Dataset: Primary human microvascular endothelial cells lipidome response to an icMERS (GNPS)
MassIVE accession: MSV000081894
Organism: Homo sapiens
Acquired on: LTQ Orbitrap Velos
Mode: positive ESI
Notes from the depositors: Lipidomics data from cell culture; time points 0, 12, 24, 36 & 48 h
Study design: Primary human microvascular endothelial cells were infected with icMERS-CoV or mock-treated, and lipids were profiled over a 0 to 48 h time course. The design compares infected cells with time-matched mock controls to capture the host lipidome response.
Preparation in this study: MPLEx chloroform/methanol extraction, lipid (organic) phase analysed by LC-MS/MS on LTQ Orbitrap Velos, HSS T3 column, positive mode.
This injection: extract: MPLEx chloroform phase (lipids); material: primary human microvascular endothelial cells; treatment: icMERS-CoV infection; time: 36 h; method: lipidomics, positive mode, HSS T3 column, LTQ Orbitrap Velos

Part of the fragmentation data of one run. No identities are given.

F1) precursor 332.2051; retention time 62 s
│ m/z │ intensidad │
│ 101.0392 │ 650 │
│ 113.0696 │ 578 │
│ 123.0997 │ 531 │
│ 141.0914 │ 632 │
│ 142.9403 │ 425 │
│ 157.1886 │ 418 │
│ 202.1877 │ 759 │
│ 213.1578 │ 571 │
│ 241.2717 │ 444 │
│ 255.0954 │ 1199 │
│ 258.2279 │ 579 │
│ 269.1830 │ 1555 │
│ 273.1102 │ 418 │
│ 279.2806 │ 491 │
│ 287.2065 │ 2776 │
│ 290.0167 │ 523 │
│ 297.2580 │ 1279 │
│ 314.2062 │ 2048 │
│ 315.1733 │ 10000 │

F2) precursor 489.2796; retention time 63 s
│ m/z │ intensidad │
│ 133.0862 │ 1412 │
│ 179.1403 │ 1475 │
│ 183.2121 │ 1237 │
│ 213.2078 │ 1903 │
│ 225.2155 │ 1379 │
│ 240.2873 │ 1699 │
│ 250.7236 │ 2123 │
│ 273.1102 │ 2537 │
│ 288.3077 │ 1249 │
│ 289.0750 │ 1214 │
│ 297.1110 │ 2681 │
│ 305.3070 │ 2615 │
│ 339.3399 │ 1290 │
│ 342.0890 │ 1761 │
│ 342.9674 │ 1719 │
│ 345.1962 │ 1580 │
│ 357.1921 │ 3423 │
│ 359.2110 │ 2413 │
│ 365.1568 │ 2253 │
│ 369.1719 │ 1987 │
│ 374.9847 │ 2281 │
│ 377.1803 │ 1333 │
│ 391.2982 │ 1941 │
│ 397.2874 │ 2791 │
│ 401.1443 │ 1865 │
│ 426.3384 │ 2998 │
│ 429.2085 │ 1788 │
│ 433.3539 │ 1407 │
│ 439.0360 │ 1516 │
│ 444.0438 │ 1771 │
│ 445.0588 │ 1239 │
│ 445.7280 │ 1530 │
│ 471.0732 │ 7554 │
│ 472.1497 │ 10000 │
│ 472.9236 │ 1209 │
│ 480.8676 │ 2280 │

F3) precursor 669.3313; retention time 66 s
│ m/z │ intensidad │
│ 221.1745 │ 406 │
│ 249.0945 │ 414 │
│ 256.2949 │ 413 │
│ 277.2994 │ 1732 │
│ 291.1231 │ 417 │
│ 295.2388 │ 9937 │
│ 339.9772 │ 1599 │
│ 369.2931 │ 462 │
│ 383.2415 │ 524 │
│ 421.3549 │ 441 │
│ 484.4183 │ 1604 │
│ 498.8049 │ 480 │
│ 511.0896 │ 582 │
│ 528.2640 │ 641 │
│ 548.5274 │ 542 │
│ 550.8259 │ 587 │
│ 568.9821 │ 473 │
│ 571.5237 │ 558 │
│ 586.4805 │ 411 │
│ 607.5953 │ 487 │
│ 609.4711 │ 402 │
│ 613.7393 │ 523 │
│ 616.2609 │ 931 │
│ 625.1681 │ 571 │
│ 634.4119 │ 1014 │
│ 639.4438 │ 439 │
│ 649.9634 │ 675 │
│ 651.0013 │ 2159 │
│ 652.3383 │ 10000 │
│ 660.0946 │ 587 │

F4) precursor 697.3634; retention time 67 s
│ m/z │ intensidad │
│ 137.1436 │ 1676 │
│ 175.1637 │ 685 │
│ 305.3434 │ 1147 │
│ 323.2910 │ 10000 │
│ 329.0169 │ 466 │
│ 340.0280 │ 2144 │
│ 340.9306 │ 447 │
│ 364.9438 │ 414 │
│ 419.1288 │ 737 │
│ 428.9545 │ 902 │
│ 435.2037 │ 520 │
│ 439.2338 │ 949 │
│ 481.2581 │ 451 │
│ 512.4666 │ 739 │
│ 567.1422 │ 530 │
│ 569.2306 │ 423 │
│ 579.3151 │ 433 │
│ 593.4571 │ 476 │
│ 599.2578 │ 532 │
│ 606.7664 │ 1876 │
│ 618.0477 │ 585 │
│ 637.5572 │ 646 │
│ 639.3651 │ 609 │
│ 652.9738 │ 629 │
│ 653.8271 │ 436 │
│ 660.9458 │ 874 │
│ 662.4732 │ 401 │
│ 678.6816 │ 1729 │
│ 679.7705 │ 4497 │
│ 680.3904 │ 5342 │
│ 687.7164 │ 468 │
│ 688.8329 │ 1339 │

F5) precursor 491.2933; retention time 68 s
│ m/z │ intensidad │
│ 101.0922 │ 1428 │
│ 109.1487 │ 1974 │
│ 113.0798 │ 1400 │
│ 123.1026 │ 1521 │
│ 157.0939 │ 1781 │
│ 165.2099 │ 1309 │
│ 169.2009 │ 1281 │
│ 187.1182 │ 1142 │
│ 202.0232 │ 1050 │
│ 211.1079 │ 1917 │
│ 213.0783 │ 1437 │
│ 216.2114 │ 2235 │
│ 232.1669 │ 1378 │
│ 267.2752 │ 1418 │
│ 289.3396 │ 1121 │
│ 291.2484 │ 1281 │
│ 315.0930 │ 1182 │
│ 362.3066 │ 3142 │
│ 373.1066 │ 1947 │
│ 377.1944 │ 1215 │
│ 387.2911 │ 1091 │
│ 389.2585 │ 1118 │
│ 395.1136 │ 1201 │
│ 417.2502 │ 1625 │
│ 429.2542 │ 7490 │
│ 432.4221 │ 5210 │
│ 433.1427 │ 1094 │
│ 436.0527 │ 1838 │
│ 446.5373 │ 2927 │
│ 447.2975 │ 6533 │
│ 450.0905 │ 1753 │
│ 455.8091 │ 1224 │
│ 457.2622 │ 4482 │
│ 463.0983 │ 1186 │
│ 474.2965 │ 10000 │
│ 475.2563 │ 8193 │

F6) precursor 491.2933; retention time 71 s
│ m/z │ intensidad │
│ 138.1100 │ 639 │
│ 139.1763 │ 605 │
│ 157.0446 │ 589 │
│ 189.0675 │ 1085 │
│ 190.0856 │ 690 │
│ 205.2165 │ 1378 │
│ 221.2197 │ 1135 │
│ 233.0861 │ 1504 │
│ 237.1771 │ 646 │
│ 269.0379 │ 1093 │
│ 275.0287 │ 728 │
│ 317.0044 │ 1309 │
│ 333.1861 │ 1299 │
│ 338.2071 │ 1038 │
│ 341.3478 │ 629 │
│ 356.2350 │ 1235 │
│ 361.0278 │ 1881 │
│ 369.1998 │ 637 │
│ 378.1411 │ 641 │
│ 378.7830 │ 617 │
│ 389.2439 │ 737 │
│ 392.2851 │ 958 │
│ 403.3227 │ 2067 │
│ 421.3656 │ 767 │
│ 428.3033 │ 2253 │
│ 431.1921 │ 2308 │
│ 433.2180 │ 940 │
│ 446.4483 │ 1552 │
│ 447.3340 │ 619 │
│ 449.1399 │ 770 │
│ 455.1239 │ 3269 │
│ 459.4010 │ 817 │
│ 469.0481 │ 679 │
│ 473.3637 │ 10000 │
│ 474.2391 │ 1979 │
│ 482.7776 │ 706 │

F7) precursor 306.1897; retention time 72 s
│ m/z │ intensidad │
│ 99.0950 │ 2144 │
│ 113.1373 │ 1715 │
│ 115.1535 │ 1305 │
│ 129.0800 │ 526 │
│ 141.0861 │ 450 │
│ 143.1566 │ 493 │
│ 156.1993 │ 449 │
│ 165.1762 │ 534 │
│ 174.1008 │ 1753 │
│ 175.1582 │ 1044 │
│ 182.9854 │ 1416 │
│ 185.0958 │ 1006 │
│ 187.0459 │ 1014 │
│ 193.0876 │ 525 │
│ 194.1361 │ 484 │
│ 197.1364 │ 480 │
│ 215.0932 │ 699 │
│ 219.1120 │ 546 │
│ 221.0643 │ 698 │
│ 225.2245 │ 524 │
│ 229.2346 │ 803 │
│ 243.1844 │ 2520 │
│ 243.9598 │ 1092 │
│ 244.9730 │ 821 │
│ 246.1597 │ 1887 │
│ 247.1209 │ 643 │
│ 248.2559 │ 2002 │
│ 249.2754 │ 1049 │
│ 252.1302 │ 922 │
│ 255.3087 │ 803 │
│ 263.0600 │ 1241 │
│ 271.1475 │ 3645 │
│ 278.2246 │ 682 │
│ 288.0903 │ 10000 │
│ 289.0941 │ 8730 │
│ 289.7151 │ 1224 │

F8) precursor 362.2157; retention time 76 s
│ m/z │ intensidad │
│ 95.1275 │ 504 │
│ 99.1185 │ 1234 │
│ 113.1019 │ 955 │
│ 115.1212 │ 872 │
│ 123.1321 │ 561 │
│ 127.1624 │ 548 │
│ 141.0821 │ 543 │
│ 143.0416 │ 489 │
│ 153.1608 │ 641 │
│ 157.1516 │ 466 │
│ 163.1483 │ 471 │
│ 177.1638 │ 472 │
│ 225.2650 │ 598 │
│ 232.0516 │ 1288 │
│ 271.1441 │ 480 │
│ 285.2011 │ 566 │
│ 295.1915 │ 592 │
│ 299.2610 │ 1332 │
│ 317.2787 │ 2201 │
│ 323.3995 │ 529 │
│ 334.3074 │ 402 │
│ 345.2538 │ 10000 │
│ 346.3438 │ 831 │

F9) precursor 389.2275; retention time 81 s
│ m/z │ intensidad │
│ 97.1133 │ 831 │
│ 126.1626 │ 704 │
│ 141.1105 │ 837 │
│ 142.8720 │ 1277 │
│ 151.1959 │ 843 │
│ 157.9736 │ 1069 │
│ 182.1141 │ 755 │
│ 201.2415 │ 844 │
│ 205.8558 │ 534 │
│ 224.9562 │ 825 │
│ 241.1031 │ 771 │
│ 247.1945 │ 536 │
│ 257.0393 │ 1342 │
│ 259.1960 │ 790 │
│ 261.3296 │ 798 │
│ 268.9561 │ 2673 │
│ 275.2325 │ 643 │
│ 283.0578 │ 560 │
│ 289.0038 │ 610 │
│ 293.2603 │ 845 │
│ 299.9058 │ 573 │
│ 301.2091 │ 1359 │
│ 306.2535 │ 1323 │
│ 309.2769 │ 962 │
│ 315.3332 │ 1375 │
│ 326.2266 │ 2639 │
│ 329.1891 │ 1472 │
│ 330.2712 │ 1604 │
│ 331.2424 │ 2693 │
│ 346.9734 │ 546 │
│ 353.1427 │ 2137 │
│ 354.2990 │ 3198 │
│ 359.3626 │ 692 │
│ 371.1727 │ 7993 │
│ 372.2337 │ 10000 │
│ 389.2262 │ 4067 │

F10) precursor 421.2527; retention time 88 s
│ m/z │ intensidad │
│ 95.0793 │ 555 │
│ 99.0811 │ 1133 │
│ 110.1184 │ 765 │
│ 113.0348 │ 699 │
│ 155.1554 │ 892 │
│ 193.0865 │ 576 │
│ 195.0035 │ 789 │
│ 205.0556 │ 717 │
│ 216.9603 │ 401 │
│ 235.2953 │ 1071 │
│ 240.8976 │ 434 │
│ 273.1393 │ 408 │
│ 277.2149 │ 797 │
│ 279.0419 │ 602 │
│ 291.2030 │ 1537 │
│ 300.2335 │ 531 │
│ 301.1500 │ 585 │
│ 307.3146 │ 777 │
│ 317.1985 │ 1189 │
│ 333.3569 │ 1181 │
│ 335.1408 │ 1152 │
│ 347.1856 │ 523 │
│ 348.2761 │ 657 │
│ 357.1772 │ 519 │
│ 358.2401 │ 1320 │
│ 359.2924 │ 423 │
│ 361.4043 │ 1206 │
│ 376.2799 │ 10000 │
│ 385.1354 │ 793 │
│ 386.2865 │ 986 │
│ 403.1474 │ 5039 │
│ 404.0136 │ 3027 │
│ 404.9230 │ 722 │

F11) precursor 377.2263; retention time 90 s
│ m/z │ intensidad │
│ 99.0302 │ 709 │
│ 107.8917 │ 703 │
│ 110.0526 │ 727 │
│ 113.0749 │ 1058 │
│ 123.0556 │ 980 │
│ 124.9658 │ 1277 │
│ 139.1403 │ 1151 │
│ 180.1740 │ 1758 │
│ 191.1354 │ 661 │
│ 209.1435 │ 747 │
│ 221.2706 │ 782 │
│ 237.2109 │ 807 │
│ 240.0758 │ 774 │
│ 245.1682 │ 1783 │
│ 246.1515 │ 794 │
│ 249.1725 │ 802 │
│ 265.2045 │ 696 │
│ 279.0594 │ 639 │
│ 289.2485 │ 928 │
│ 295.1496 │ 722 │
│ 303.2350 │ 725 │
│ 305.7097 │ 1582 │
│ 313.0538 │ 659 │
│ 314.9197 │ 1052 │
│ 316.3432 │ 1563 │
│ 317.1063 │ 2051 │
│ 319.1097 │ 1024 │
│ 326.3699 │ 1061 │
│ 332.2718 │ 2245 │
│ 334.1158 │ 898 │
│ 335.6934 │ 767 │
│ 342.3107 │ 1569 │
│ 349.1626 │ 1029 │
│ 350.4130 │ 662 │
│ 359.2550 │ 10000 │
│ 360.2815 │ 9191 │

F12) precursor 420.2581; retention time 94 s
│ m/z │ intensidad │
│ 95.0790 │ 1354 │
│ 97.1031 │ 2350 │
│ 99.1354 │ 1036 │
│ 109.1457 │ 1136 │
│ 113.0460 │ 1165 │
│ 115.1273 │ 968 │
│ 127.1075 │ 1531 │
│ 133.1522 │ 892 │
│ 139.0614 │ 1038 │
│ 157.0932 │ 958 │
│ 169.0557 │ 1796 │
│ 216.2423 │ 1285 │
│ 230.2520 │ 1382 │
│ 233.1550 │ 1024 │
│ 234.0327 │ 912 │
│ 260.2781 │ 901 │
│ 265.1589 │ 991 │
│ 271.1717 │ 1245 │
│ 273.2252 │ 1070 │
│ 288.1326 │ 790 │
│ 290.3195 │ 2854 │
│ 317.1816 │ 1201 │
│ 338.9014 │ 1125 │
│ 346.3447 │ 1866 │
│ 357.2846 │ 4473 │
│ 360.2444 │ 2700 │
│ 361.1017 │ 1395 │
│ 362.1703 │ 930 │
│ 369.1869 │ 2257 │
│ 375.1809 │ 6069 │
│ 376.9694 │ 955 │
│ 379.0839 │ 912 │
│ 384.3466 │ 828 │
│ 385.1085 │ 3440 │
│ 402.2141 │ 6943 │
│ 403.2459 │ 10000 │

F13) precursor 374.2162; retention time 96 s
│ m/z │ intensidad │
│ 111.0162 │ 731 │
│ 113.0975 │ 831 │
│ 122.9949 │ 1246 │
│ 133.0170 │ 648 │
│ 153.0489 │ 710 │
│ 155.2041 │ 659 │
│ 163.1233 │ 607 │
│ 166.9127 │ 620 │
│ 175.0788 │ 703 │
│ 177.1997 │ 964 │
│ 193.0706 │ 775 │
│ 222.1542 │ 575 │
│ 226.2408 │ 1345 │
│ 234.9744 │ 1077 │
│ 250.2188 │ 1110 │
│ 251.7582 │ 812 │
│ 256.9042 │ 718 │
│ 269.2764 │ 603 │
│ 270.2702 │ 2231 │
│ 284.2679 │ 1022 │
│ 288.9176 │ 561 │
│ 293.1254 │ 940 │
│ 295.2702 │ 797 │
│ 311.1911 │ 571 │
│ 313.3891 │ 1200 │
│ 315.1811 │ 1194 │
│ 317.2685 │ 1497 │
│ 329.1483 │ 1807 │
│ 331.2544 │ 875 │
│ 333.2022 │ 1406 │
│ 334.8127 │ 644 │
│ 335.7881 │ 551 │
│ 339.1717 │ 2512 │
│ 348.1079 │ 840 │
│ 357.1562 │ 10000 │
│ 358.3451 │ 4236 │

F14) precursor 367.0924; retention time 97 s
│ m/z │ intensidad │
│ 123.0582 │ 632 │
│ 209.0656 │ 589 │
│ 237.1083 │ 730 │
│ 253.1587 │ 477 │
│ 265.0701 │ 648 │
│ 303.2668 │ 421 │
│ 305.2768 │ 483 │
│ 307.1049 │ 1255 │
│ 308.9910 │ 10000 │
│ 321.2856 │ 616 │
│ 340.0629 │ 2915 │
│ 349.1785 │ 4175 │
│ 350.0160 │ 946 │

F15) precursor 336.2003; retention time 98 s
│ m/z │ intensidad │
│ 70.9521 │ 803 │
│ 94.9463 │ 715 │
│ 97.0987 │ 442 │
│ 113.0967 │ 917 │
│ 117.0662 │ 502 │
│ 143.0956 │ 1201 │
│ 173.1371 │ 496 │
│ 183.0376 │ 727 │
│ 185.1087 │ 634 │
│ 191.2322 │ 450 │
│ 216.1159 │ 587 │
│ 222.1850 │ 641 │
│ 225.1282 │ 450 │
│ 231.0881 │ 781 │
│ 238.1459 │ 2205 │
│ 248.2894 │ 735 │
│ 256.1954 │ 1262 │
│ 272.2633 │ 1653 │
│ 276.2215 │ 2822 │
│ 278.2300 │ 1115 │
│ 291.1096 │ 3513 │
│ 300.1351 │ 1926 │
│ 301.2747 │ 1714 │
│ 306.2860 │ 507 │
│ 318.3076 │ 10000 │
│ 319.1585 │ 4944 │

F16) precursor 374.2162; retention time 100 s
│ m/z │ intensidad │
│ 97.0946 │ 545 │
│ 111.1461 │ 1285 │
│ 113.0148 │ 642 │
│ 115.1293 │ 487 │
│ 169.0767 │ 804 │
│ 179.1834 │ 411 │
│ 185.1421 │ 651 │
│ 195.1361 │ 459 │
│ 197.1637 │ 553 │
│ 209.1777 │ 436 │
│ 251.1665 │ 434 │
│ 271.2659 │ 552 │
│ 276.9057 │ 1184 │
│ 283.3002 │ 724 │
│ 293.3016 │ 937 │
│ 295.1989 │ 596 │
│ 297.2255 │ 1180 │
│ 302.2923 │ 472 │
│ 311.2205 │ 1256 │
│ 314.2508 │ 1124 │
│ 321.2730 │ 626 │
│ 329.2673 │ 2773 │
│ 330.0114 │ 1099 │
│ 331.1304 │ 949 │
│ 338.3080 │ 664 │
│ 339.2912 │ 1210 │
│ 356.0979 │ 1847 │
│ 357.2358 │ 10000 │

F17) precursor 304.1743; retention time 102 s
│ m/z │ intensidad │
│ 97.1079 │ 848 │
│ 129.1601 │ 792 │
│ 137.1679 │ 1132 │
│ 159.1559 │ 627 │
│ 170.2086 │ 413 │
│ 211.1855 │ 717 │
│ 241.1754 │ 2725 │
│ 244.0775 │ 508 │
│ 251.1226 │ 480 │
│ 259.1964 │ 939 │
│ 261.0010 │ 438 │
│ 262.7419 │ 1188 │
│ 269.1552 │ 1484 │
│ 286.2446 │ 1924 │
│ 287.1277 │ 10000 │

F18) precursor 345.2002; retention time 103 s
│ m/z │ intensidad │
│ 172.9233 │ 526 │
│ 181.2182 │ 421 │
│ 183.2103 │ 552 │
│ 248.1227 │ 427 │
│ 256.9758 │ 544 │
│ 261.1606 │ 621 │
│ 271.1454 │ 787 │
│ 283.0763 │ 1823 │
│ 295.2271 │ 859 │
│ 300.2410 │ 422 │
│ 301.2053 │ 3787 │
│ 311.1287 │ 465 │
│ 329.2566 │ 10000 │

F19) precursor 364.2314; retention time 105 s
│ m/z │ intensidad │
│ 87.0278 │ 592 │
│ 99.0715 │ 1556 │
│ 107.1270 │ 720 │
│ 109.1166 │ 618 │
│ 111.0494 │ 748 │
│ 113.1307 │ 1037 │
│ 115.1328 │ 2617 │
│ 123.0758 │ 1013 │
│ 125.1193 │ 1317 │
│ 127.0237 │ 612 │
│ 135.1162 │ 618 │
│ 141.1353 │ 1197 │
│ 143.1193 │ 1207 │
│ 157.0368 │ 1960 │
│ 169.1181 │ 2698 │
│ 201.1907 │ 1185 │
│ 224.1746 │ 1038 │
│ 233.2278 │ 568 │
│ 234.2931 │ 2310 │
│ 251.1016 │ 2018 │
│ 254.1860 │ 1077 │
│ 283.3106 │ 603 │
│ 285.1360 │ 810 │
│ 289.1901 │ 573 │
│ 301.2173 │ 1160 │
│ 302.3422 │ 675 │
│ 305.0739 │ 767 │
│ 307.3674 │ 650 │
│ 319.3448 │ 2456 │
│ 320.1254 │ 993 │
│ 322.1088 │ 1102 │
│ 323.2499 │ 775 │
│ 324.8229 │ 988 │
│ 329.2489 │ 1433 │
│ 346.2725 │ 10000 │
│ 347.2336 │ 4563 │

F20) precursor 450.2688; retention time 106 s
│ m/z │ intensidad │
│ 96.9526 │ 7075 │
│ 109.0433 │ 3130 │
│ 113.1443 │ 3071 │
│ 115.1374 │ 2334 │
│ 122.1178 │ 2206 │
│ 123.0522 │ 3621 │
│ 152.9810 │ 1754 │
│ 155.1201 │ 3574 │
│ 157.1128 │ 4700 │
│ 165.1300 │ 3560 │
│ 166.9720 │ 2632 │
│ 169.0971 │ 3965 │
│ 171.1995 │ 1698 │
│ 181.0537 │ 3328 │
│ 218.9493 │ 2671 │
│ 220.2449 │ 1748 │
│ 239.1271 │ 2622 │
│ 246.1191 │ 2255 │
│ 317.1353 │ 3579 │
│ 320.3525 │ 8687 │
│ 328.1609 │ 2783 │
│ 333.2449 │ 2607 │
│ 345.2711 │ 1710 │
│ 353.1441 │ 5151 │
│ 362.1226 │ 2952 │
│ 362.9967 │ 3618 │
│ 369.4484 │ 2153 │
│ 371.2463 │ 1729 │
│ 387.3226 │ 4858 │
│ 390.9860 │ 1858 │
│ 405.1291 │ 6157 │
│ 406.2706 │ 5903 │
│ 407.8679 │ 2495 │
│ 415.0716 │ 5303 │
│ 432.2476 │ 10000 │
│ 433.1779 │ 8867 │

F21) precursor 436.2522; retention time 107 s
│ m/z │ intensidad │
│ 97.0407 │ 1791 │
│ 113.1269 │ 3140 │
│ 115.1371 │ 1444 │
│ 125.1180 │ 1992 │
│ 139.1246 │ 1238 │
│ 152.8632 │ 1147 │
│ 157.1632 │ 1719 │
│ 165.1525 │ 1159 │
│ 177.1083 │ 1072 │
│ 181.0746 │ 1913 │
│ 218.1596 │ 1780 │
│ 220.1796 │ 1351 │
│ 246.0479 │ 1221 │
│ 265.1561 │ 1179 │
│ 279.7763 │ 1053 │
│ 295.1960 │ 1104 │
│ 297.0796 │ 1248 │
│ 301.0833 │ 1268 │
│ 304.1523 │ 1864 │
│ 306.2589 │ 3762 │
│ 307.0315 │ 1633 │
│ 324.0674 │ 1688 │
│ 337.0410 │ 1849 │
│ 348.9046 │ 1731 │
│ 350.9788 │ 1305 │
│ 355.2873 │ 1425 │
│ 362.2412 │ 1431 │
│ 373.1660 │ 1689 │
│ 378.0052 │ 1278 │
│ 378.8783 │ 2344 │
│ 391.1659 │ 8472 │
│ 392.1789 │ 2588 │
│ 393.0328 │ 2103 │
│ 401.2371 │ 3345 │
│ 418.2541 │ 6992 │
│ 419.2468 │ 10000 │

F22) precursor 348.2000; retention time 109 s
│ m/z │ intensidad │
│ 111.0845 │ 705 │
│ 113.1105 │ 1062 │
│ 125.0604 │ 446 │
│ 133.1234 │ 528 │
│ 139.1074 │ 438 │
│ 159.0433 │ 811 │
│ 169.0648 │ 970 │
│ 185.1686 │ 854 │
│ 203.1040 │ 975 │
│ 204.1495 │ 1022 │
│ 218.1277 │ 648 │
│ 225.2598 │ 775 │
│ 232.1163 │ 928 │
│ 239.1378 │ 946 │
│ 242.8860 │ 1597 │
│ 250.2499 │ 452 │
│ 250.9284 │ 1193 │
│ 260.1783 │ 1373 │
│ 267.2134 │ 2698 │
│ 273.1207 │ 529 │
│ 274.2672 │ 634 │
│ 278.3271 │ 2229 │
│ 285.2355 │ 1848 │
│ 288.2819 │ 1367 │
│ 289.2346 │ 2654 │
│ 291.1088 │ 529 │
│ 302.2129 │ 3308 │
│ 303.0597 │ 1344 │
│ 305.1808 │ 1703 │
│ 313.2899 │ 1709 │
│ 316.1812 │ 1687 │
│ 318.3738 │ 536 │
│ 320.0012 │ 1584 │
│ 330.0792 │ 8257 │
│ 331.2655 │ 10000 │

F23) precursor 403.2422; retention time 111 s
│ m/z │ intensidad │
│ 97.1306 │ 1177 │
│ 123.0441 │ 2426 │
│ 169.2150 │ 1302 │
│ 197.1589 │ 1038 │
│ 209.1165 │ 1071 │
│ 213.1276 │ 1100 │
│ 221.1579 │ 1114 │
│ 228.9593 │ 1482 │
│ 255.0825 │ 2480 │
│ 259.2110 │ 1165 │
│ 266.2278 │ 1989 │
│ 269.0150 │ 1026 │
│ 271.1566 │ 1425 │
│ 283.3296 │ 1716 │
│ 293.1952 │ 1186 │
│ 303.2696 │ 1554 │
│ 310.2779 │ 1207 │
│ 315.3756 │ 2532 │
│ 318.0449 │ 1045 │
│ 323.3948 │ 1187 │
│ 329.3211 │ 2081 │
│ 332.8085 │ 1462 │
│ 340.2451 │ 2156 │
│ 341.2422 │ 1489 │
│ 347.3933 │ 1014 │
│ 357.6885 │ 2725 │
│ 358.3337 │ 3213 │
│ 359.1501 │ 5757 │
│ 360.2279 │ 1547 │
│ 361.2992 │ 1351 │
│ 367.2829 │ 3997 │
│ 372.9482 │ 1284 │
│ 374.0616 │ 1168 │
│ 375.1976 │ 1481 │
│ 385.1632 │ 10000 │
│ 386.2570 │ 5234 │

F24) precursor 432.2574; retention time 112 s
│ m/z │ intensidad │
│ 127.1557 │ 1514 │
│ 141.1118 │ 2600 │
│ 149.0800 │ 863 │
│ 170.1771 │ 786 │
│ 207.0725 │ 532 │
│ 211.1381 │ 596 │
│ 261.2473 │ 739 │
│ 275.2771 │ 1942 │
│ 289.2924 │ 1027 │
│ 298.2353 │ 667 │
│ 303.0829 │ 1058 │
│ 307.3060 │ 583 │
│ 313.2481 │ 1181 │
│ 315.1092 │ 594 │
│ 321.0849 │ 1528 │
│ 322.9164 │ 3193 │
│ 330.1955 │ 652 │
│ 331.2437 │ 526 │
│ 335.1876 │ 663 │
│ 339.4110 │ 619 │
│ 343.1076 │ 823 │
│ 344.9967 │ 715 │
│ 359.2843 │ 722 │
│ 370.2848 │ 2532 │
│ 371.0343 │ 1024 │
│ 374.2162 │ 1076 │
│ 375.0492 │ 1021 │
│ 387.0316 │ 955 │
│ 388.2873 │ 2251 │
│ 389.2965 │ 746 │
│ 391.3402 │ 1054 │
│ 392.7988 │ 825 │
│ 398.2435 │ 1721 │
│ 411.7001 │ 1121 │
│ 415.2191 │ 4880 │
│ 416.2654 │ 10000 │

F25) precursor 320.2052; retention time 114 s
│ m/z │ intensidad │
│ 101.0969 │ 871 │
│ 111.0857 │ 676 │
│ 115.0795 │ 516 │
│ 124.9969 │ 796 │
│ 153.1820 │ 441 │
│ 159.1734 │ 555 │
│ 169.2075 │ 458 │
│ 179.1955 │ 511 │
│ 183.2042 │ 740 │
│ 193.0553 │ 472 │
│ 203.1171 │ 686 │
│ 216.2426 │ 577 │
│ 237.1920 │ 634 │
│ 239.2132 │ 406 │
│ 243.2065 │ 1160 │
│ 257.2030 │ 1416 │
│ 260.7684 │ 1036 │
│ 267.1655 │ 726 │
│ 275.1290 │ 756 │
│ 276.2186 │ 598 │
│ 277.1082 │ 994 │
│ 278.9420 │ 452 │
│ 284.7025 │ 438 │
│ 285.3188 │ 568 │
│ 292.2640 │ 517 │
│ 303.0514 │ 10000 │

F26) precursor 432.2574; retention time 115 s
│ m/z │ intensidad │
│ 109.0444 │ 895 │
│ 111.1392 │ 511 │
│ 113.1177 │ 862 │
│ 123.1667 │ 878 │
│ 127.0806 │ 413 │
│ 137.0633 │ 493 │
│ 171.1730 │ 611 │
│ 302.3252 │ 1161 │
│ 323.0522 │ 578 │
│ 327.1453 │ 415 │
│ 329.2397 │ 615 │
│ 344.9735 │ 477 │
│ 351.3308 │ 469 │
│ 353.3157 │ 483 │
│ 369.2726 │ 1865 │
│ 381.3983 │ 532 │
│ 387.2418 │ 2308 │
│ 397.1956 │ 1285 │
│ 414.1108 │ 1643 │
│ 415.1991 │ 10000 │
│ 415.9909 │ 472 │

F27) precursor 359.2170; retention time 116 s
│ m/z │ intensidad │
│ 115.0049 │ 2209 │
│ 126.0856 │ 858 │
│ 139.1667 │ 1000 │
│ 169.0905 │ 2971 │
│ 189.0663 │ 1648 │
│ 193.1437 │ 1381 │
│ 203.1776 │ 612 │
│ 211.0005 │ 1459 │
│ 213.1782 │ 596 │
│ 224.2410 │ 920 │
│ 243.2891 │ 822 │
│ 251.1861 │ 2238 │
│ 255.0297 │ 3359 │
│ 257.0422 │ 574 │
│ 261.0988 │ 2056 │
│ 267.3070 │ 1481 │
│ 285.3583 │ 2404 │
│ 286.8717 │ 942 │
│ 291.2628 │ 1307 │
│ 297.2474 │ 691 │
│ 299.1629 │ 1021 │
│ 300.2000 │ 2676 │
│ 301.1535 │ 1348 │
│ 312.0233 │ 807 │
│ 313.2523 │ 5244 │
│ 314.2383 │ 6958 │
│ 315.1786 │ 6797 │
│ 317.2635 │ 1757 │
│ 324.2434 │ 4138 │
│ 341.1430 │ 10000 │
│ 342.2627 │ 2104 │
│ 343.0390 │ 793 │

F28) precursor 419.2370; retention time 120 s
│ m/z │ intensidad │
│ 123.1401 │ 3215 │
│ 127.0254 │ 2037 │
│ 144.0891 │ 876 │
│ 172.2236 │ 1161 │
│ 227.1620 │ 756 │
│ 231.2238 │ 1406 │
│ 244.1504 │ 738 │
│ 255.2095 │ 1259 │
│ 264.0005 │ 695 │
│ 269.1186 │ 1205 │
│ 275.1364 │ 2529 │
│ 279.3489 │ 707 │
│ 297.3301 │ 1301 │
│ 301.1831 │ 1217 │
│ 331.3048 │ 703 │
│ 333.2643 │ 950 │
│ 336.8691 │ 1450 │
│ 338.3588 │ 885 │
│ 342.3681 │ 1464 │
│ 344.3624 │ 1475 │
│ 356.2432 │ 2625 │
│ 357.2945 │ 1135 │
│ 358.8405 │ 912 │
│ 361.2468 │ 1691 │
│ 363.3743 │ 1892 │
│ 370.4358 │ 700 │
│ 373.3689 │ 1158 │
│ 374.2688 │ 949 │
│ 375.1321 │ 690 │
│ 378.2292 │ 672 │
│ 379.2602 │ 1114 │
│ 381.1216 │ 697 │
│ 383.0179 │ 2656 │
│ 391.1568 │ 1501 │
│ 401.1274 │ 10000 │
│ 402.2315 │ 7544 │

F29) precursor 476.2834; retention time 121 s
│ m/z │ intensidad │
│ 111.1099 │ 909 │
│ 137.0869 │ 858 │
│ 197.1373 │ 1031 │
│ 200.0481 │ 801 │
│ 243.1029 │ 778 │
│ 245.1435 │ 773 │
│ 251.0078 │ 821 │
│ 256.2688 │ 983 │
│ 263.1638 │ 1752 │
│ 266.2935 │ 768 │
│ 287.2422 │ 1053 │
│ 301.2234 │ 803 │
│ 319.1057 │ 1190 │
│ 329.2029 │ 999 │
│ 336.2207 │ 673 │
│ 345.4152 │ 1106 │
│ 347.2252 │ 1010 │
│ 357.2491 │ 880 │
│ 363.9440 │ 1237 │
│ 369.2259 │ 845 │
│ 396.3204 │ 1329 │
│ 400.2584 │ 656 │
│ 403.1397 │ 1670 │
│ 414.8053 │ 1842 │
│ 417.1191 │ 2440 │
│ 418.0144 │ 1171 │
│ 419.4840 │ 2311 │
│ 431.4820 │ 1506 │
│ 432.2327 │ 2015 │
│ 433.2185 │ 948 │
│ 441.0004 │ 861 │
│ 442.2925 │ 1787 │
│ 457.9036 │ 764 │
│ 459.2509 │ 10000 │
│ 460.2661 │ 8018 │
│ 461.2328 │ 868 │

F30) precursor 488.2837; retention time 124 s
│ m/z │ intensidad │
│ 109.0487 │ 778 │
│ 209.1082 │ 779 │
│ 223.0685 │ 880 │
│ 225.0585 │ 815 │
│ 244.1995 │ 1172 │
│ 252.3163 │ 959 │
│ 269.0985 │ 1591 │
│ 271.2323 │ 955 │
│ 316.3644 │ 942 │
│ 322.2814 │ 771 │
│ 325.3351 │ 944 │
│ 339.2237 │ 745 │
│ 345.2879 │ 887 │
│ 346.9529 │ 1442 │
│ 355.1686 │ 871 │
│ 357.3740 │ 1093 │
│ 358.9841 │ 1448 │
│ 369.1550 │ 1418 │
│ 372.0478 │ 831 │
│ 375.0205 │ 977 │
│ 383.2642 │ 1453 │
│ 391.1758 │ 1746 │
│ 397.2360 │ 1548 │
│ 401.1664 │ 5259 │
│ 403.2504 │ 2096 │
│ 415.3810 │ 769 │
│ 417.3070 │ 1023 │
│ 427.9114 │ 1769 │
│ 429.0631 │ 3057 │
│ 433.2250 │ 1733 │
│ 442.1401 │ 966 │
│ 444.7119 │ 4932 │
│ 454.3219 │ 3191 │
│ 471.0650 │ 10000 │
│ 472.2401 │ 6182 │
│ 481.2835 │ 1288 │
